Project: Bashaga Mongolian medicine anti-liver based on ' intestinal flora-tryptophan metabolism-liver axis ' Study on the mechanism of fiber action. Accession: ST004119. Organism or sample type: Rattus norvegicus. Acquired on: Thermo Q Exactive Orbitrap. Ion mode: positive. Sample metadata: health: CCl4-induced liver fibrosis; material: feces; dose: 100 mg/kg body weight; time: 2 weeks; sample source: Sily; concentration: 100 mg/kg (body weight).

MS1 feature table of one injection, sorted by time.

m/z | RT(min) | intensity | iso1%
367.336 | 9.20 | 3.3e5 | -
237.185 | 9.20 | 3.1e5 | -
231.211 | 9.20 | 2.8e5 | -
150.136 | 9.20 | 2.4e5 | -
688.483 | 9.20 | 2.3e5 | -
511.339 | 9.20 | 2.0e5 | -
399.271 | 9.20 | 2.0e5 | -
140.985 | 9.20 | 1.9e5 | -
505.350 | 9.20 | 1.8e5 | -
472.348 | 9.20 | 1.7e5 | -
251.200 | 9.20 | 1.7e5 | -
324.201 | 9.20 | 1.6e5 | -
443.316 | 9.23 | 1.5e6 | 35
692.457 | 9.23 | 5.8e5 | -
285.242 | 9.23 | 5.1e5 | -
467.240 | 9.27 | 1.8e6 | -
445.258 | 9.27 | 1.3e6 | -
604.405 | 9.27 | 1.1e6 | -
423.326 | 9.27 | 1.1e6 | 34
648.430 | 9.27 | 9.9e5 | -
498.400 | 9.27 | 6.5e5 | -
413.305 | 9.27 | 5.1e5 | -
453.298 | 9.27 | 5.0e5 | -
644.457 | 9.27 | 4.8e5 | -
306.279 | 9.27 | 4.4e5 | -
447.347 | 9.27 | 3.6e5 | -
644.493 | 9.27 | 2.0e5 | -
328.303 | 9.30 | 1.5e6 | 26
353.267 | 9.30 | 1.4e6 | -
397.310 | 9.30 | 8.2e5 | -
454.374 | 9.30 | 7.2e5 | -
560.379 | 9.30 | 6.4e5 | 38
293.211 | 9.30 | 4.8e5 | -
403.246 | 9.30 | 3.2e5 | -
615.454 | 9.30 | 2.2e5 | -
565.272 | 9.30 | 1.3e5 | -
227.200 | 9.34 | 2.2e6 | -
185.154 | 9.34 | 2.0e6 | -
195.174 | 9.34 | 2.0e6 | -
149.133 | 9.34 | 2.0e6 | -
167.143 | 9.34 | 1.9e6 | -
345.237 | 9.34 | 1.9e6 | -
171.138 | 9.34 | 1.9e6 | -
181.159 | 9.34 | 1.8e6 | -
209.190 | 9.34 | 1.8e6 | -
455.313 | 9.34 | 1.8e6 | 30
396.219 | 9.34 | 1.8e6 | -
357.300 | 9.34 | 1.7e6 | -
135.117 | 9.34 | 1.7e6 | -
467.312 | 9.34 | 1.6e6 | 26
157.122 | 9.34 | 1.6e6 | -
153.127 | 9.34 | 1.6e6 | -
191.179 | 9.34 | 1.6e6 | 17
396.204 | 9.34 | 1.5e6 | -
427.321 | 9.34 | 1.5e6 | 24
118.065 | 9.34 | 1.5e6 | -
450.357 | 9.34 | 1.4e6 | -
504.306 | 9.34 | 1.4e6 | -
524.371 | 9.34 | 1.4e6 | 36
139.112 | 9.34 | 1.4e6 | -
339.289 | 9.34 | 1.3e6 | -
143.107 | 9.34 | 1.1e6 | -
241.216 | 9.34 | 1.1e6 | -
223.205 | 9.34 | 9.8e5 | -
121.101 | 9.34 | 9.7e5 | -
125.096 | 9.34 | 8.6e5 | -
536.379 | 9.34 | 8.2e5 | -
200.227 | 9.34 | 7.9e5 | -
515.371 | 9.34 | 7.0e5 | 33
372.290 | 9.34 | 6.9e5 | -
600.432 | 9.34 | 6.8e5 | -
129.091 | 9.34 | 6.7e5 | -
437.221 | 9.34 | 6.4e5 | -
149.096 | 9.34 | 6.1e5 | -
498.145 | 9.34 | 5.5e5 | -
307.227 | 9.34 | 5.5e5 | -
123.117 | 9.34 | 5.3e5 | -
471.345 | 9.34 | 5.2e5 | -
109.102 | 9.34 | 5.0e5 | -
137.132 | 9.34 | 4.8e5 | -
415.303 | 9.34 | 4.6e5 | -
441.299 | 9.34 | 4.6e5 | -
111.081 | 9.34 | 4.4e5 | -
151.148 | 9.34 | 4.0e5 | -
115.076 | 9.34 | 3.7e5 | -
491.373 | 9.34 | 3.2e5 | -
325.237 | 9.34 | 2.9e5 | -
165.164 | 9.34 | 2.9e5 | -
558.384 | 9.34 | 1.9e5 | -
132.081 | 9.34 | 1.8e5 | -
210.998 | 9.34 | 1.7e5 | -
475.341 | 9.34 | 1.5e5 | -
466.305 | 9.38 | 2.1e6 | -
385.346 | 9.38 | 1.5e6 | 24
436.339 | 9.38 | 1.4e6 | -
697.522 | 9.38 | 1.0e6 | 44
481.292 | 9.38 | 9.6e5 | -
349.295 | 9.38 | 8.9e5 | -
349.274 | 9.38 | 8.1e5 | -
305.269 | 9.38 | 7.2e5 | -
366.321 | 9.38 | 6.0e5 | -
327.251 | 9.38 | 5.2e5 | -
329.268 | 9.38 | 3.7e5 | -
311.185 | 9.38 | 3.2e5 | -
107.086 | 9.38 | 3.2e5 | -
492.377 | 9.38 | 3.2e5 | -
833.478 | 9.38 | 2.0e5 | -
200.253 | 9.38 | 1.6e5 | -
437.342 | 9.41 | 1.4e6 | 25
455.352 | 9.41 | 1.3e6 | 29
405.300 | 9.41 | 6.2e5 | -
473.362 | 9.41 | 4.1e5 | -
381.315 | 9.41 | 3.6e5 | -
133.530 | 9.41 | 1.8e5 | -
405.351 | 9.41 | 1.6e5 | -
443.352 | 9.45 | 2.0e6 | 32
203.143 | 9.45 | 1.8e6 | -
357.279 | 9.45 | 1.7e6 | 25
175.148 | 9.45 | 1.0e6 | -
231.174 | 9.45 | 1.0e6 | -
556.405 | 9.45 | 9.4e5 | -
133.101 | 9.45 | 8.7e5 | -
457.292 | 9.45 | 8.3e5 | -
457.330 | 9.45 | 7.7e5 | 34
375.289 | 9.45 | 7.4e5 | -
215.179 | 9.45 | 6.8e5 | -
173.133 | 9.45 | 6.7e5 | -
207.174 | 9.45 | 6.4e5 | -
159.117 | 9.45 | 6.1e5 | -
339.268 | 9.45 | 6.0e5 | -
147.117 | 9.45 | 6.0e5 | -
119.086 | 9.45 | 5.9e5 | -
187.148 | 9.45 | 5.5e5 | -
145.101 | 9.45 | 5.1e5 | -
417.300 | 9.45 | 4.7e5 | -
217.159 | 9.45 | 4.2e5 | -
243.211 | 9.45 | 3.6e5 | -
110.522 | 9.45 | 3.6e5 | -
273.221 | 9.45 | 3.1e5 | -
465.297 | 9.45 | 3.0e5 | -
485.324 | 9.45 | 2.5e5 | -
471.308 | 9.45 | 2.4e5 | -
509.383 | 9.45 | 1.6e5 | -
417.244 | 9.45 | 1.6e5 | -
215.983 | 9.45 | 1.5e5 | -
385.310 | 9.48 | 1.9e6 | -
512.379 | 9.48 | 1.8e6 | 25
313.252 | 9.48 | 1.7e6 | -
203.179 | 9.48 | 1.7e6 | 13
331.263 | 9.48 | 1.7e6 | -
259.205 | 9.48 | 1.3e6 | -
219.174 | 9.48 | 1.2e6 | -
347.294 | 9.48 | 1.2e6 | 23
217.195 | 9.48 | 1.2e6 | -
327.268 | 9.48 | 9.8e5 | -
468.382 | 9.48 | 9.1e5 | -
499.376 | 9.48 | 7.6e5 | 43
531.366 | 9.48 | 7.4e5 | 32
205.159 | 9.48 | 7.0e5 | -
193.159 | 9.48 | 6.9e5 | -
201.164 | 9.48 | 6.7e5 | -
233.190 | 9.48 | 6.5e5 | -
165.091 | 9.48 | 6.3e5 | -
551.395 | 9.48 | 6.0e5 | -
161.132 | 9.48 | 5.3e5 | -
374.225 | 9.48 | 3.3e5 | 46
174.957 | 9.48 | 2.7e5 | -
593.441 | 9.48 | 2.2e5 | -
445.277 | 9.48 | 2.1e5 | -
514.358 | 9.48 | 1.9e5 | -
529.382 | 9.52 | 1.1e6 | 47
490.361 | 9.52 | 6.8e5 | -
228.232 | 9.52 | 3.4e5 | -
531.860 | 9.52 | 2.4e5 | -
391.283 | 9.52 | 2.3e5 | -
327.289 | 9.52 | 2.2e5 | -
416.324 | 9.52 | 2.0e5 | -
645.431 | 9.52 | 1.7e5 | -
507.369 | 9.56 | 1.7e6 | 47
365.269 | 9.56 | 1.6e6 | -
401.342 | 9.56 | 7.5e5 | -
412.258 | 9.56 | 6.9e5 | -
473.309 | 9.56 | 5.5e5 | -
509.847 | 9.56 | 5.0e5 | -
224.056 | 9.56 | 4.7e5 | -
295.263 | 9.56 | 4.3e5 | -
717.394 | 9.56 | 2.3e5 | -
314.268 | 9.56 | 2.2e5 | -
499.324 | 9.59 | 1.8e6 | 25
415.357 | 9.59 | 1.4e6 | 26
697.521 | 9.59 | 8.3e5 | -
476.842 | 9.59 | 3.3e5 | -
403.284 | 9.59 | 3.2e5 | -
519.404 | 9.59 | 3.0e5 | -
359.201 | 9.59 | 2.8e5 | -
354.318 | 9.59 | 2.2e5 | -
483.308 | 9.59 | 2.2e5 | -
277.216 | 9.63 | 1.9e6 | 17
485.356 | 9.63 | 1.6e6 | 47
433.367 | 9.63 | 1.3e6 | -
310.274 | 9.63 | 1.0e6 | -
593.332 | 9.63 | 1.0e6 | 21
263.158 | 9.63 | 7.6e5 | -
487.833 | 9.63 | 7.0e5 | -
592.324 | 9.63 | 5.8e5 | -
508.340 | 9.63 | 5.3e5 | -
325.237 | 9.63 | 3.5e5 | -
130.154 | 9.63 | 2.9e5 | -
571.429 | 9.63 | 2.9e5 | -
282.279 | 9.63 | 2.0e5 | -
463.342 | 9.66 | 2.1e6 | 62
245.226 | 9.66 | 2.1e6 | 24
359.294 | 9.66 | 1.6e6 | -
399.326 | 9.66 | 1.4e6 | 33
465.820 | 9.66 | 8.9e5 | -
343.221 | 9.66 | 7.3e5 | -
457.367 | 9.66 | 6.7e5 | 42
429.282 | 9.66 | 6.1e5 | -
112.520 | 9.66 | 5.7e5 | -
235.242 | 9.66 | 4.7e5 | -
111.117 | 9.66 | 4.1e5 | -
179.143 | 9.66 | 3.7e5 | -
597.412 | 9.66 | 3.2e5 | -
125.133 | 9.66 | 3.2e5 | -
550.387 | 9.66 | 2.7e5 | -
179.179 | 9.66 | 2.5e5 | -
199.169 | 9.66 | 2.1e5 | -
324.201 | 9.66 | 1.8e5 | -
758.568 | 9.66 | 1.6e5 | -
198.017 | 9.66 | 1.6e5 | -
308.258 | 9.70 | 2.1e6 | -
546.352 | 9.70 | 1.4e6 | 30
443.807 | 9.70 | 1.1e6 | 44
471.346 | 9.70 | 1.0e6 | -
432.816 | 9.70 | 9.6e5 | 43
864.624 | 9.70 | 6.1e5 | -
549.415 | 9.70 | 3.0e5 | 71
363.289 | 9.70 | 2.9e5 | -
395.331 | 9.70 | 2.2e5 | -
380.300 | 9.73 | 1.5e6 | 26
820.598 | 9.73 | 1.4e6 | 50
417.336 | 9.73 | 7.0e5 | -
419.315 | 9.73 | 5.4e5 | -
410.803 | 9.73 | 5.2e5 | -
412.329 | 9.73 | 4.8e5 | -
323.221 | 9.73 | 4.2e5 | -
465.312 | 9.73 | 3.8e5 | -
443.330 | 9.73 | 3.3e5 | -
825.552 | 9.73 | 1.7e5 | -
413.281 | 9.73 | 1.5e5 | -
341.305 | 9.77 | 1.1e6 | -
344.316 | 9.77 | 1.1e6 | -
249.257 | 9.77 | 6.5e5 | -
421.794 | 9.77 | 6.2e5 | 38
385.256 | 9.77 | 5.6e5 | -
255.083 | 9.77 | 5.5e5 | -
471.309 | 9.77 | 5.3e5 | -
358.331 | 9.77 | 5.1e5 | -
267.268 | 9.77 | 4.0e5 | -
324.253 | 9.77 | 1.8e5 | -
355.282 | 9.81 | 7.9e5 | -
300.289 | 9.81 | 6.7e5 | -
781.527 | 9.81 | 6.4e5 | -
501.339 | 9.81 | 6.3e5 | -
467.313 | 9.81 | 5.2e5 | -
413.378 | 9.81 | 4.4e5 | -
484.351 | 9.81 | 2.7e5 | -
528.317 | 9.81 | 1.3e5 | -
497.360 | 9.84 | 1.9e6 | 36
405.351 | 9.84 | 1.8e6 | 29
383.331 | 9.84 | 1.5e6 | 28
217.195 | 9.84 | 1.5e6 | -
203.179 | 9.84 | 1.3e6 | -
737.501 | 9.84 | 1.2e6 | 40
336.274 | 9.84 | 1.1e6 | -
219.174 | 9.84 | 1.0e6 | -
341.229 | 9.84 | 9.3e5 | -
221.190 | 9.84 | 8.5e5 | -
189.164 | 9.84 | 8.4e5 | -
488.311 | 9.84 | 8.0e5 | -
233.190 | 9.84 | 6.7e5 | -
319.248 | 9.84 | 6.5e5 | -
207.174 | 9.84 | 6.4e5 | -
201.164 | 9.84 | 6.1e5 | -
112.520 | 9.84 | 5.4e5 | -
365.320 | 9.84 | 5.3e5 | -
229.195 | 9.84 | 5.1e5 | -
440.360 | 9.84 | 4.8e5 | -
110.522 | 9.84 | 4.7e5 | -
195.174 | 9.84 | 4.4e5 | -
257.226 | 9.84 | 4.2e5 | -
595.396 | 9.84 | 4.1e5 | -
245.190 | 9.84 | 4.0e5 | -
358.295 | 9.84 | 3.7e5 | -
715.519 | 9.84 | 3.4e5 | -
527.402 | 9.84 | 3.2e5 | -
187.148 | 9.84 | 3.1e5 | -
261.221 | 9.84 | 2.7e5 | -
131.086 | 9.84 | 2.3e5 | -
479.277 | 9.84 | 2.2e5 | -
221.153 | 9.84 | 2.2e5 | -
261.258 | 9.84 | 1.6e5 | -
399.271 | 9.84 | 1.4e5 | -
369.351 | 9.88 | 1.4e6 | 32
354.300 | 9.88 | 1.2e6 | -
501.355 | 9.88 | 1.2e6 | -
429.372 | 9.88 | 8.1e5 | 34
297.279 | 9.88 | 7.7e5 | -
693.473 | 9.88 | 7.5e5 | 46
373.310 | 9.88 | 7.3e5 | -
340.284 | 9.88 | 6.4e5 | -
443.352 | 9.88 | 6.0e5 | -
191.179 | 9.88 | 5.8e5 | -
215.179 | 9.88 | 5.3e5 | -
671.493 | 9.88 | 3.2e5 | -
368.425 | 9.88 | 3.1e5 | -
391.284 | 9.88 | 3.1e5 | -
461.362 | 9.88 | 3.0e5 | -
775.437 | 9.88 | 2.7e5 | -
328.284 | 9.88 | 2.1e5 | -
447.383 | 9.88 | 2.0e5 | -
411.326 | 9.91 | 1.9e6 | -
451.318 | 9.91 | 1.7e6 | 35
397.310 | 9.91 | 8.1e5 | -
481.328 | 9.91 | 6.8e5 | -
464.373 | 9.91 | 5.8e5 | -
388.222 | 9.91 | 5.1e5 | -
317.268 | 9.91 | 4.5e5 | -
702.498 | 9.91 | 3.4e5 | -
437.341 | 9.91 | 2.9e5 | -
326.378 | 9.91 | 2.1e5 | -
273.257 | 9.91 | 1.8e5 | -
311.258 | 9.91 | 1.6e5 | -
446.264 | 9.91 | 1.3e5 | -
287.258 | 9.95 | 2.1e6 | -
219.211 | 9.95 | 1.8e6 | -
293.247 | 9.95 | 1.7e6 | -
649.448 | 9.95 | 6.7e5 | -
627.467 | 9.95 | 2.9e5 | -
305.247 | 9.95 | 1.5e5 | -
423.289 | 9.99 | 1.5e6 | -
391.320 | 9.99 | 1.4e6 | 25
605.422 | 9.99 | 6.9e5 | -
480.320 | 9.99 | 6.6e5 | -
307.263 | 10.02 | 1.6e6 | -
561.396 | 10.02 | 8.1e5 | -
512.503 | 10.02 | 6.9e5 | -
658.473 | 10.02 | 5.6e5 | -
399.360 | 10.02 | 5.5e5 | -
369.315 | 10.02 | 5.2e5 | -
336.326 | 10.02 | 4.9e5 | -
539.415 | 10.02 | 3.3e5 | -
367.336 | 10.02 | 3.3e5 | -
505.389 | 10.02 | 2.5e5 | -
418.339 | 10.02 | 2.2e5 | -
433.340 | 10.06 | 8.1e5 | -
393.350 | 10.06 | 6.4e5 | -
389.305 | 10.06 | 6.0e5 | -
426.274 | 10.06 | 5.5e5 | -
387.289 | 10.06 | 4.7e5 | -
502.361 | 10.06 | 4.2e5 | -
435.346 | 10.06 | 3.7e5 | -
441.297 | 10.09 | 2.0e6 | 41
379.284 | 10.09 | 1.6e6 | 25
473.345 | 10.09 | 1.5e6 | -
303.232 | 10.09 | 1.4e6 | -
517.371 | 10.09 | 1.0e6 | -
495.308 | 10.09 | 9.9e5 | -
401.341 | 10.09 | 9.3e5 | -
614.447 | 10.09 | 8.9e5 | 36
419.352 | 10.09 | 8.8e5 | 28
314.268 | 10.09 | 5.9e5 | -
394.353 | 10.09 | 3.6e5 | -
495.388 | 10.09 | 3.1e5 | -
245.226 | 10.13 | 1.7e6 | -
437.303 | 10.13 | 1.3e6 | -
439.320 | 10.13 | 8.5e5 | 25
371.294 | 10.13 | 5.1e5 | -
413.305 | 10.13 | 5.1e5 | -
578.420 | 10.13 | 4.0e5 | -
572.367 | 10.13 | 3.4e5 | -
247.132 | 10.13 | 2.6e5 | -
485.856 | 10.13 | 2.4e5 | -
215.983 | 10.13 | 1.9e5 | -
341.266 | 10.17 | 2.2e6 | -
424.364 | 10.17 | 2.1e6 | 19
363.310 | 10.17 | 1.9e6 | -
415.320 | 10.17 | 1.7e6 | 35
385.292 | 10.17 | 1.5e6 | -
297.240 | 10.17 | 1.3e6 | -
429.319 | 10.17 | 1.3e6 | -
380.337 | 10.17 | 1.1e6 | -
520.384 | 10.17 | 9.2e5 | -
336.311 | 10.17 | 8.4e5 | -
419.325 | 10.17 | 8.1e5 | -
397.344 | 10.17 | 7.2e5 | -
130.164 | 10.17 | 4.4e5 | -
501.392 | 10.17 | 3.9e5 | -
432.266 | 10.17 | 2.7e5 | -
335.258 | 10.17 | 2.5e5 | -
